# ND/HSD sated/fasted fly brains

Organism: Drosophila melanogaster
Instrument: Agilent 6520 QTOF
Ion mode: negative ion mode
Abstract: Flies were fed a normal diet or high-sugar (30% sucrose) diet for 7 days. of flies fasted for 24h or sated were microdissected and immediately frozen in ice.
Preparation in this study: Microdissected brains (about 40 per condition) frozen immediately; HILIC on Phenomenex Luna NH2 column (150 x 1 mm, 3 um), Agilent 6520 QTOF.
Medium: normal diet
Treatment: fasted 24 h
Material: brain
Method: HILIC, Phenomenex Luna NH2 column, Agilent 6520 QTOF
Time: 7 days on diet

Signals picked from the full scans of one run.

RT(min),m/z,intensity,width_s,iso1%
11.58,223.021,8.1e2,9,-
11.59,272.005,1.0e3,18,-
11.59,524.298,8.6e2,16,-
11.61,256.850,1.7e3,20,-
11.61,181.008,8.4e2,25,-
11.63,212.020,1.5e3,39,-
11.63,316.806,1.1e3,20,-
11.63,490.686,7.2e2,10,-
11.64,210.931,1.2e3,11,-
11.64,248.836,1.1e3,24,-
11.64,374.767,9.1e2,20,-
11.64,548.640,7.5e2,16,-
11.66,238.885,8.6e2,16,-
11.66,272.008,7.9e2,9,-
11.66,284.771,7.1e2,12,-
11.66,222.934,6.4e2,14,-
11.68,550.637,8.9e2,13,-
11.69,198.960,9.1e2,10,-
11.69,492.671,7.9e2,6,-
11.69,252.831,6.9e2,14,-
11.69,376.760,6.9e2,14,-
11.69,230.915,6.6e2,10,-
11.71,200.889,1.0e3,19,-
11.71,249.036,8.7e2,6,-
11.71,432.722,7.8e2,18,-
11.71,260.844,7.1e2,18,-
11.71,434.720,6.5e2,20,-
11.73,722.474,1.9e3,13,83
11.73,709.464,1.1e3,13,86
11.73,132.920,7.5e2,33,-
11.74,440.681,1.4e3,7,-
11.74,490.681,7.9e2,16,-
11.76,164.038,1.8e3,14,-
11.78,544.264,9.3e2,9,-
11.79,790.430,6.8e2,12,-
11.84,634.521,8.3e2,20,-
11.84,724.987,8.0e2,24,-
11.84,462.643,7.8e2,18,-
11.86,380.908,1.1e3,13,-
11.86,508.623,8.3e2,14,-
